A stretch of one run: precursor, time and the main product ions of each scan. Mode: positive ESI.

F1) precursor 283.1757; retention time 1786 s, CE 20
<pre>
41.039;44
69.070;100
78.903;11
79.168;11
90.285;11
107.716;11
158.397;11
199.278;11
</pre>

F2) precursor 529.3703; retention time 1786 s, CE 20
<pre>
120.158;18
147.118;100
434.834;64
443.941;18
</pre>

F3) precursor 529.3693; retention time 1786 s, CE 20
<pre>
132.901;38
247.207;100
305.048;38
410.856;38
451.867;96
497.385;38
</pre>

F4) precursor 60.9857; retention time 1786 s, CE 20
<pre>
48.287;100
</pre>

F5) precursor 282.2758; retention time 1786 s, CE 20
<pre>
41.039;54
43.053;100
45.033;39
55.055;73
77.923;9
125.090;9
154.956;44
156.137;43
268.192;9
282.275;40
</pre>

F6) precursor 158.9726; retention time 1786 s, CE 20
<pre>
51.881;10
55.933;60
56.943;100
138.368;10
</pre>

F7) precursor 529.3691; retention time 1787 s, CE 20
<pre>
88.955;20
198.214;20
209.115;65
236.985;20
291.235;54
310.084;20
351.319;83
362.977;100
385.243;98
431.707;20
513.932;20
</pre>

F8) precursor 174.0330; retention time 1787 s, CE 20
<pre>
55.034;100
92.648;100
106.060;100
132.680;100
152.621;100
</pre>

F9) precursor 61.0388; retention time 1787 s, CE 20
<pre>
49.251;100
</pre>

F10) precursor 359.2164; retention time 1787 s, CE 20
<pre>
143.040;30
150.859;10
209.963;100
337.881;37
348.975;10
359.219;72
</pre>

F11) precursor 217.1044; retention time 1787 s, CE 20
<pre>
55.990;9
70.957;100
121.894;9
176.986;46
180.954;10
</pre>

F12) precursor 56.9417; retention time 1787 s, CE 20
<pre>
55.934;100
55.942;22
69.646;14
70.008;14
71.077;14
137.269;14
190.502;14
280.510;14
374.415;14
434.743;14
483.083;14
486.675;14
589.426;14
</pre>

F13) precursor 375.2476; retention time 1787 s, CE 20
<pre>
95.060;3
117.119;3
167.822;3
223.980;3
260.290;3
268.995;8
297.914;18
316.776;3
333.768;3
375.247;100
</pre>

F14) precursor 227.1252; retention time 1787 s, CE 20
<pre>
45.033;100
55.053;73
58.261;18
89.433;18
100.502;18
163.795;18
</pre>

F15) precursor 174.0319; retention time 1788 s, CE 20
<pre>
43.984;100
58.232;17
86.732;17
146.282;17
</pre>

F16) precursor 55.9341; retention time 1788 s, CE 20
<pre>
45.744;7
55.933;100
</pre>

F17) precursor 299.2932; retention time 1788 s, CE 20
<pre>
45.035;100
69.070;63
149.905;54
265.256;35
</pre>

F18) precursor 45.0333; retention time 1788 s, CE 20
<pre>
40.569;100
</pre>

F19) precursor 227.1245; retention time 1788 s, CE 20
<pre>
45.034;39
56.964;100
67.054;41
138.955;9
</pre>

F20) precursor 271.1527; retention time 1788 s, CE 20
<pre>
55.935;84
132.906;67
138.951;67
167.955;67
168.946;39
194.969;78
197.008;66
229.963;100
</pre>

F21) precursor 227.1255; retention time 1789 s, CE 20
<pre>
44.251;20
48.876;20
113.700;20
121.064;84
137.464;20
149.462;20
185.926;100
218.742;20
</pre>

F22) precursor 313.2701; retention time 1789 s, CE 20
<pre>
45.034;67
57.014;100
202.186;17
307.937;17
</pre>

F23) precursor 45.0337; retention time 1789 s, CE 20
<pre>
41.120;100
</pre>

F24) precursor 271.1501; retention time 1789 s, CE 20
<pre>
43.056;100
57.069;98
61.040;35
138.961;32
142.953;67
157.188;11
230.963;59
</pre>

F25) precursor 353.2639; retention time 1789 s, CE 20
<pre>
61.039;63
71.949;15
116.963;37
133.084;100
172.897;59
244.077;36
269.226;51
283.313;15
331.970;15
</pre>

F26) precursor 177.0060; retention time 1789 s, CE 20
<pre>
54.034;38
55.935;54
60.043;38
60.985;100
</pre>

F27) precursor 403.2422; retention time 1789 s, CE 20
<pre>
127.988;100
180.827;18
181.856;18
186.862;18
396.332;18
</pre>

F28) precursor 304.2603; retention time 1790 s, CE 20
<pre>
133.906;100
207.088;22
245.891;71
</pre>

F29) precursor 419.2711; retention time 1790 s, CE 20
<pre>
51.052;24
191.141;57
348.876;84
419.268;100
</pre>

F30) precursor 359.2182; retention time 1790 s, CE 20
<pre>
78.992;19
116.635;19
142.976;100
203.520;19
298.851;66
</pre>

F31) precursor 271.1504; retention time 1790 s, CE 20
<pre>
41.039;52
43.053;100
45.034;47
53.037;36
55.934;36
57.072;56
72.936;38
91.044;17
128.887;10
145.068;10
168.090;17
209.026;39
252.831;10
</pre>

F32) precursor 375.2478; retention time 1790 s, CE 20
<pre>
43.055;5
55.057;26
143.020;24
254.957;26
280.321;5
283.206;10
350.851;5
375.248;100
</pre>

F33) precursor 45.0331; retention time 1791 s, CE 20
<pre>
42.528;100
</pre>

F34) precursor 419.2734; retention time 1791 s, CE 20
<pre>
159.117;18
200.794;18
222.120;70
227.076;18
251.757;18
314.818;100
403.390;18
419.279;70
</pre>

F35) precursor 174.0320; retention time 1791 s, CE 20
<pre>
40.114;16
44.992;100
100.689;16
111.675;16
115.923;16
116.535;16
148.729;16
</pre>

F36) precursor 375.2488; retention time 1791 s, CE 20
<pre>
269.246;20
335.793;4
362.753;14
375.248;100
</pre>

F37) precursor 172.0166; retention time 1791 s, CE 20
<pre>
55.934;100
92.333;12
140.614;12
155.404;12
</pre>

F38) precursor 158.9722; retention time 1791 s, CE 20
<pre>
55.935;46
55.945;25
56.942;100
58.063;11
135.124;8
</pre>

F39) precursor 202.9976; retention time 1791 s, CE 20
<pre>
47.866;100
136.239;100
140.944;100
</pre>

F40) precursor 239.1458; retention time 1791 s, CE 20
<pre>
45.034;100
144.146;8
178.010;8
</pre>

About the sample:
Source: Homo sapiens
Mass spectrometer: Bruker TIMS tof MS
Material: urine
Extract: FASP residue (concentrate)
Run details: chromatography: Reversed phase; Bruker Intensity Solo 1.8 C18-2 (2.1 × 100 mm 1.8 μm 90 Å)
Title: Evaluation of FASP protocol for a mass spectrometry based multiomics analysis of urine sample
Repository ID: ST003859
